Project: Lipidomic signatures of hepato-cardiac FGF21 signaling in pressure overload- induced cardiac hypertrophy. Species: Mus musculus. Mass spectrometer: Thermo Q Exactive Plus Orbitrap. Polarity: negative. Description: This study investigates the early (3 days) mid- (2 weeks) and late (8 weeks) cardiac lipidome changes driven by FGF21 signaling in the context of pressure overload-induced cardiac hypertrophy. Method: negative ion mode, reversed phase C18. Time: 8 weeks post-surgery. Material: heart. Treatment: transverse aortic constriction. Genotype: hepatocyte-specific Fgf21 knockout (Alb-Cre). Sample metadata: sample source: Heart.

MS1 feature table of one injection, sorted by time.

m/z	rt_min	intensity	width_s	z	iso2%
277.0106	6.06	6.4e4	14	-	-
519.0268	6.06	6.2e4	19	-	-
1024.5080	6.07	1.1e5	7	-	-
342.8554	6.07	1.1e5	9	-	-
866.5477	6.07	9.3e4	9	-	-
341.0043	6.07	8.4e4	18	-	-
501.0363	6.07	7.2e4	16	-	-
300.9917	6.07	7.0e4	19	-	-
533.0424	6.07	6.9e4	18	-	-
371.0152	6.07	6.4e4	20	-	-
152.9956	6.07	5.9e4	13	-	-
814.5611	6.08	3.8e5	12	1	-
838.5408	6.08	1.4e5	14	1	-
355.0202	6.08	1.2e5	23	-	-
1026.5080	6.08	1.1e5	7	1	-
817.5582	6.08	9.3e4	7	1	-
415.0215	6.08	7.7e4	18	-	-
944.5638	6.08	7.3e4	8	-	-
283.0011	6.08	7.2e4	19	-	-
569.0244	6.08	6.3e4	3	-	-
164.8943	6.09	3.3e5	13	-	-
750.5092	6.09	1.1e5	8	1	-
991.5566	6.09	8.4e4	11	-	-
193.9257	6.09	8.3e4	19	-	-
894.5704	6.09	7.5e4	9	-	-
760.5590	6.09	6.1e4	3	-	-
264.9906	6.09	6.0e4	11	-	-
212.9973	6.10	7.5e4	16	-	-
710.6505	6.10	6.1e4	12	-	-
159.0551	6.10	6.0e4	20	-	-
161.8883	6.12	8.3e4	7	-	-
178.8573	6.13	1.7e5	4	-	-
772.5302	6.13	1.3e5	5	-	-
279.1715	6.13	9.9e4	19	-	-
210.8474	6.13	7.9e4	5	-	-
235.1448	6.13	6.0e4	17	-	-
233.0038	6.14	8.5e4	20	-	-
625.0498	6.14	6.4e4	18	-	-
218.1292	6.14	6.3e4	13	-	-
843.5929	6.15	3.4e5	16	1	26
246.8236	6.15	2.9e5	9	-	-
243.8239	6.15	2.2e5	10	-	-
240.8249	6.15	2.1e5	8	-	-
248.8256	6.15	1.2e5	9	-	-
161.9123	6.15	1.1e5	11	-	-
258.9007	6.15	1.1e5	10	-	-
332.8558	6.15	9.6e4	5	-	-
205.8770	6.15	9.1e4	7	-	-
431.0162	6.15	7.2e4	12	-	-
509.0440	6.15	6.7e4	12	-	-
331.0228	6.15	6.0e4	6	-	-
209.8797	6.15	5.9e4	6	-	-
172.0967	6.16	3.8e5	13	-	-
937.4543	6.16	3.0e5	6	-	-
244.8228	6.16	2.4e5	9	-	-
242.9056	6.16	2.0e5	9	-	-
839.6195	6.16	1.3e5	19	-	-
333.8565	6.16	1.2e5	9	-	-
214.8507	6.16	1.2e5	8	-	-
334.8554	6.16	1.1e5	11	-	-
219.1132	6.16	1.1e5	18	-	-
814.5405	6.16	1.0e5	8	-	-
298.1564	6.16	9.6e4	12	-	-
291.0074	6.16	8.9e4	20	-	-
150.8882	6.16	8.6e4	14	-	-
856.5114	6.16	8.3e4	8	1	-
659.5143	6.16	7.1e4	3	-	-
301.0116	6.16	6.8e4	13	-	-
353.2009	6.16	6.2e4	6	-	-
216.8531	6.16	6.1e4	7	-	-
629.0250	6.16	6.1e4	13	-	-
665.0445	6.16	5.9e4	9	-	-
934.4553	6.18	3.4e5	6	1	64
210.8477	6.18	1.6e5	22	-	-
209.8490	6.18	1.6e5	11	-	-
221.1289	6.18	1.1e5	18	-	-
214.8457	6.18	1.0e5	8	-	-
399.0103	6.18	8.3e4	10	-	-
208.8482	6.18	7.9e4	9	-	-
477.0379	6.18	6.9e4	16	-	-
169.0070	6.18	6.4e4	14	-	-
297.1465	6.18	6.0e4	9	-	-
242.8232	6.19	1.6e5	6	-	-
201.8581	6.19	1.6e5	10	-	-
207.8777	6.19	1.2e5	8	-	-
198.8635	6.19	9.0e4	8	-	-
700.4931	6.19	6.2e4	5	-	-
212.8486	6.21	2.5e5	9	-	-
182.8555	6.21	1.6e5	10	-	-
938.4546	6.21	1.4e5	9	1	-
330.8574	6.21	9.0e4	7	-	-
204.8781	6.21	8.4e4	8	-	-
335.8564	6.21	6.4e4	7	-	-
507.0281	6.21	6.0e4	12	-	-
177.8588	6.22	3.0e5	11	-	-
810.5665	6.22	2.7e5	7	1	-
336.8562	6.22	1.7e5	9	-	-
182.8605	6.22	1.7e5	12	-	-
760.5213	6.22	1.2e5	20	-	-
211.8492	6.22	1.2e5	9	-	-
199.8501	6.22	1.1e5	10	-	-
245.8242	6.22	1.0e5	9	-	-
180.8548	6.22	8.7e4	10	-	-
840.6224	6.22	8.0e4	18	-	-
338.8579	6.22	7.5e4	8	-	-
156.0653	6.22	6.6e4	17	-	-
184.8576	6.22	6.2e4	9	-	-
791.7075	6.24	3.5e5	10	1	-
178.8577	6.24	3.2e5	9	-	-
174.8598	6.24	2.9e5	11	-	-
176.8583	6.24	1.6e5	13	-	-
206.8499	6.24	1.3e5	28	-	-
267.0097	6.24	8.0e4	14	-	-
609.0385	6.24	6.8e4	12	-	-
541.0507	6.24	6.6e4	11	-	-
832.4228	6.24	6.6e4	5	-	-
641.0444	6.24	6.1e4	16	-	-
789.6955	6.25	2.4e5	11	-	-
179.8590	6.25	1.7e5	13	-	-
181.8561	6.25	7.7e4	9	-	-
211.8462	6.25	5.9e4	9	-	-
445.0115	6.25	5.9e4	12	-	-
709.6470	6.27	1.3e5	42	-	-
299.0162	6.27	8.4e4	10	-	-
363.0292	6.27	7.8e4	12	-	-
170.9898	6.27	7.3e4	6	-	-
445.0319	6.27	7.1e4	9	-	-
487.0420	6.27	7.0e4	4	-	-
860.5462	6.27	6.9e4	6	-	-
780.5181	6.28	2.7e5	6	1	-
331.0230	6.28	7.2e4	5	-	-
986.4782	6.30	3.4e5	7	1	-
816.5326	6.30	1.4e5	11	-	-
767.5255	6.30	1.8e5	10	-	-
975.4897	6.30	1.3e5	6	-	-
940.5370	6.30	1.2e5	5	1	-
830.4963	6.32	1.8e5	13	-	-
763.1976	6.32	9.6e4	9	-	-
309.1743	6.33	7.0e4	14	-	-
443.0157	6.33	6.1e4	12	-	-
265.1478	6.34	1.9e5	27	-	-
231.9310	6.34	8.5e4	16	-	-
878.4294	6.36	4.0e5	9	1	-
860.4396	6.36	3.1e5	9	1	-
910.4389	6.36	2.0e5	13	-	-
255.2327	6.36	1.5e5	9	-	-
761.8141	6.36	1.0e5	7	-	-
327.2331	6.36	8.0e4	17	-	-
746.6143	6.38	1.7e5	24	-	-
200.9970	6.38	8.7e4	11	-	-
911.4376	6.39	3.7e5	14	1	-
806.5351	6.39	2.7e5	7	-	-
209.8489	6.39	1.4e5	17	-	-
773.5818	6.39	1.2e5	9	-	-
224.9958	6.39	6.6e4	9	-	-
547.0213	6.40	9.0e4	7	-	-
298.1563	6.40	8.2e4	11	-	-
235.0029	6.40	7.8e4	7	-	-
843.5513	6.41	1.3e5	14	-	-
243.0772	6.41	1.1e5	6	-	-
381.0197	6.41	9.6e4	63	-	-
431.0155	6.41	8.5e4	10	-	-
920.5642	6.41	8.1e4	9	-	-
786.5655	6.41	7.2e4	6	-	-
212.9971	6.43	9.5e4	17	-	-
371.0157	6.43	8.5e4	14	-	-
368.9995	6.43	7.7e4	7	-	-
793.5577	6.45	1.1e5	5	-	-
1001.5060	6.45	1.0e5	4	-	-
188.9970	6.45	9.5e4	49	-	-
869.5662	6.45	9.1e4	3	-	-
363.0292	6.45	8.5e4	12	-	-
246.9996	6.45	8.1e4	10	-	-
842.5471	6.45	7.1e4	6	-	-
206.9877	6.45	6.7e4	10	-	-
182.8554	6.46	1.5e5	14	-	-
820.4228	6.46	1.1e5	7	-	-
214.8506	6.46	1.0e5	17	-	-
211.8491	6.46	9.8e4	13	-	-
291.0071	6.46	8.1e4	4	-	-
178.8576	6.47	2.7e5	10	-	-
212.8485	6.47	2.2e5	14	-	-
580.4946	6.47	1.5e5	4	-	-
240.8247	6.47	1.2e5	10	-	-
180.8547	6.47	1.1e5	6	-	-
192.9884	6.47	1.1e5	43	-	-
208.8481	6.47	9.6e4	10	-	-
204.9884	6.47	9.4e4	5	-	-
180.9882	6.47	7.9e4	9	-	-
331.0227	6.47	7.7e4	10	-	-
453.0190	6.47	7.1e4	7	-	-
161.9123	6.47	6.9e4	7	-	-
300.9915	6.47	6.7e4	9	-	-
234.9994	6.47	5.9e4	8	-	-
936.4548	6.50	1.8e5	9	-	-
246.8235	6.50	1.3e5	10	-	-
176.8582	6.50	1.3e5	6	-	-
349.0130	6.50	9.9e4	12	-	-
726.6457	6.50	9.7e4	8	-	-
591.0474	6.50	8.5e4	5	-	-
201.8580	6.50	8.5e4	5	-	-
243.8238	6.50	8.3e4	10	-	-
886.4548	6.52	2.6e5	8	1	-
856.5112	6.52	1.8e5	8	-	-
351.0091	6.52	1.1e5	5	-	-
236.9952	6.52	7.3e4	41	-	-
772.5292	6.53	3.6e5	8	1	-
904.4440	6.53	3.1e5	8	1	-
215.0090	6.53	2.0e5	43	-	-
744.5639	6.53	1.3e5	8	-	-
383.0154	6.53	8.7e4	26	-	-
170.9897	6.53	7.7e4	6	-	-
925.3993	6.55	3.7e5	6	1	40
923.3993	6.55	2.9e5	7	1	-
919.4000	6.55	2.1e5	5	1	46
529.0306	6.55	7.9e4	42	-	-
413.0260	6.55	6.5e4	10	-	-
922.4005	6.56	2.7e5	6	-	-
824.5370	6.56	9.8e4	7	-	-
284.9990	6.56	8.8e4	21	-	-
415.0215	6.56	8.2e4	44	-	-
235.0027	6.56	7.9e4	7	-	-
187.0964	6.56	7.1e4	5	-	-
423.0084	6.56	6.9e4	42	-	-
774.5450	6.58	3.5e5	6	-	-
265.0105	6.58	8.1e4	16	-	-
195.0064	6.58	6.0e4	39	-	-
158.8916	6.59	2.7e5	11	-	-
950.4913	6.59	1.6e5	10	-	-
906.5502	6.59	1.1e5	9	-	-
279.2329	6.59	9.5e4	9	-	-
744.5449	6.59	9.3e4	5	-	-
230.9875	6.59	8.9e4	7	-	-
685.0499	6.59	7.4e4	6	-	-
356.9998	6.59	6.7e4	13	-	-
868.5355	6.60	2.3e5	10	-	-
593.0434	6.60	1.1e5	6	-	-
405.0173	6.60	1.1e5	15	-	-
317.0067	6.60	7.7e4	26	-	-
207.0044	6.60	6.0e4	34	-	-
335.0137	6.60	6.0e4	10	-	-
743.5288	6.61	1.0e5	13	-	-
273.0167	6.61	9.8e4	5	-	-
764.5457	6.61	9.8e4	6	2	-
224.9951	6.61	7.4e4	28	-	-
916.5386	6.63	2.9e5	10	1	-
756.5189	6.63	1.6e5	9	-	-
241.0100	6.63	9.8e4	42	-	-
339.0085	6.63	8.7e4	44	-	-
565.0488	6.63	7.1e4	37	-	-
611.0342	6.63	6.8e4	33	-	-
515.0150	6.63	6.8e4	38	-	-
321.0179	6.63	6.8e4	30	-	-
743.5438	6.64	3.4e5	7	-	-
201.9399	6.64	3.1e5	30	-	-
203.9401	6.64	2.4e5	26	-	-
819.5529	6.64	2.3e5	9	1	-
793.5372	6.64	1.2e5	19	-	-
156.9797	6.64	1.1e5	6	-	-
869.5387	6.64	9.8e4	15	-	-
547.0215	6.64	9.7e4	5	-	-
497.0248	6.64	9.6e4	6	-	-
437.0236	6.64	9.3e4	20	-	-
983.4960	6.64	8.9e4	5	-	-
463.0226	6.64	8.6e4	21	-	-
296.9970	6.64	7.5e4	13	-	-
262.9950	6.64	7.4e4	30	-	-
401.0062	6.64	6.9e4	31	-	-
180.9907	6.64	6.6e4	14	-	-
517.0309	6.64	6.6e4	29	-	-
519.0268	6.64	6.2e4	32	-	-
951.4907	6.65	2.9e5	9	-	-
870.5474	6.65	1.7e5	8	-	-
236.9299	6.65	1.6e5	29	-	-
766.5397	6.65	8.2e4	5	-	-
220.9837	6.65	7.4e4	28	-	-
509.0443	6.65	7.0e4	31	-	-
245.0037	6.65	6.5e4	3	-	-
587.0350	6.65	6.4e4	8	-	-
621.0383	6.65	5.9e4	4	-	-
202.9387	6.66	3.7e5	14	-	-
162.8872	6.66	8.4e4	29	-	-
305.0230	6.66	7.9e4	31	-	-
230.9311	6.66	7.3e4	29	-	-
413.0258	6.66	6.8e4	30	-	-
215.0130	6.66	5.9e4	7	-	-
160.9726	6.68	7.5e4	34	-	-
549.0175	6.68	6.7e4	5	-	-
840.6217	6.68	6.5e4	7	-	-
823.6245	6.68	6.1e4	14	-	-
952.4912	6.69	1.3e5	11	-	-
323.0137	6.69	1.2e5	38	-	-
337.0297	6.69	8.6e4	8	-	-
805.5236	6.69	7.9e4	7	-	-
257.0049	6.69	7.6e4	18	-	-
429.0370	6.69	7.2e4	7	-	-
844.5960	6.70	1.9e5	12	-	-
688.4930	6.70	1.6e5	6	-	-
708.4983	6.70	1.6e5	7	1	-
696.4983	6.70	1.2e5	7	-	-
838.5518	6.70	1.1e5	10	-	-
609.0378	6.70	1.1e5	20	-	-
469.0296	6.70	9.3e4	11	-	-
341.0041	6.70	8.9e4	30	-	-
234.9291	6.70	7.9e4	30	-	-
597.0553	6.70	7.4e4	31	-	-
595.0227	6.70	7.0e4	44	-	-
445.0120	6.70	6.7e4	8	-	-
487.0207	6.70	6.7e4	32	-	-
651.0489	6.70	6.6e4	19	-	-
655.0408	6.70	6.4e4	17	-	-
625.0498	6.70	6.3e4	12	-	-
186.9977	6.72	1.1e5	14	-	-
373.0111	6.72	9.4e4	44	-	-
212.9972	6.72	9.1e4	16	-	-
451.0393	6.72	8.8e4	8	-	-
161.8883	6.72	8.1e4	29	-	-
233.9303	6.72	7.9e4	26	-	-
511.0399	6.72	7.6e4	31	-	-
623.0537	6.72	6.2e4	10	-	-
607.0592	6.72	6.1e4	12	-	-
433.0120	6.72	6.1e4	7	-	-
715.0401	6.72	5.9e4	11	-	-
200.9392	6.73	1.8e5	30	-	-
157.8840	6.73	1.5e5	28	-	-
289.0115	6.73	7.4e4	39	-	-
267.0064	6.73	6.8e4	30	-	-
413.0057	6.73	6.2e4	21	-	-
161.8843	6.74	3.5e5	19	-	-
837.5491	6.74	3.1e5	12	-	-
355.0201	6.74	1.1e5	17	-	-
243.0772	6.74	1.0e5	35	-	-
218.8772	6.74	1.0e5	27	-	-
180.9886	6.74	9.1e4	40	-	-
768.5392	6.74	8.2e4	7	-	-
301.0117	6.74	7.6e4	31	-	-
557.0253	6.74	7.5e4	10	-	-
495.0286	6.74	6.9e4	32	-	-
577.0318	6.74	6.9e4	17	-	-
978.5543	6.74	6.7e4	4	-	-
235.1085	6.74	6.6e4	25	-	-
631.0413	6.74	5.9e4	13	-	-
178.8872	6.75	1.2e5	26	-	-
822.5667	6.75	1.1e5	7	1	-
214.9930	6.75	8.0e4	41	-	-
353.0245	6.75	7.0e4	20	-	-
455.0141	6.75	6.9e4	29	-	-
845.5671	6.76	1.9e5	11	1	-
465.0180	6.76	8.2e4	15	-	-
483.0457	6.76	6.9e4	13	-	-
1024.4264	6.76	6.4e4	5	-	-
805.5031	6.76	6.3e4	6	-	-
657.0562	6.76	6.1e4	9	-	-
391.0025	6.76	6.0e4	27	-	-
1026.4265	6.76	6.0e4	7	-	-
948.4710	6.77	1.8e5	10	1	32
769.5589	6.77	1.1e5	11	-	-
583.0399	6.77	8.9e4	21	-	-
175.8876	6.77	8.8e4	11	-	-
964.4666	6.77	8.8e4	8	-	-
894.5505	6.77	8.4e4	13	1	-
234.9995	6.77	7.6e4	28	-	-
551.0334	6.77	7.5e4	31	-	-
838.4336	6.79	3.9e5	8	-	-
887.4376	6.79	2.3e5	9	-	-
914.3886	6.79	1.0e5	5	1	108
840.4389	6.79	9.2e4	5	-	-
913.3899	6.79	8.0e4	7	-	-
818.5502	6.79	7.9e4	5	-	-
896.5639	6.79	7.3e4	10	-	-
772.5291	6.79	6.8e4	10	-	-
481.0128	6.79	6.3e4	20	-	-
166.0861	6.79	6.3e4	10	-	-
238.9320	6.79	6.0e4	19	-	-
942.5545	6.80	1.4e5	11	1	-
501.0363	6.80	8.6e4	14	-	-
910.3898	6.80	8.3e4	4	-	-
874.5613	6.80	8.1e4	14	1	-
319.0023	6.80	7.2e4	23	-	-
768.5559	6.81	2.5e5	10	-	-
250.9947	6.81	9.3e4	34	-	-
854.4291	6.81	8.7e4	6	-	-
976.5073	6.81	8.7e4	14	-	-
419.0331	6.81	7.8e4	33	-	-
839.4365	6.83	2.3e5	7	-	-
977.5068	6.83	1.4e5	12	1	-
886.4392	6.83	1.1e5	5	-	-
152.9956	6.83	9.8e4	44	-	-
563.0160	6.83	6.6e4	9	-	-
734.5136	6.84	1.1e5	8	-	-
172.8886	6.84	7.8e4	20	-	-
371.0153	6.84	6.8e4	27	-	-
851.5646	6.85	2.6e5	25	-	-
246.9998	6.85	1.0e5	34	-	-
537.0179	6.85	7.8e4	26	-	-
161.8843	6.86	3.8e5	35	-	-
158.8918	6.86	3.5e5	32	-	-
259.0009	6.86	1.0e5	26	-	-
368.9996	6.86	6.9e4	31	-	-
235.1448	6.86	5.9e4	30	-	-
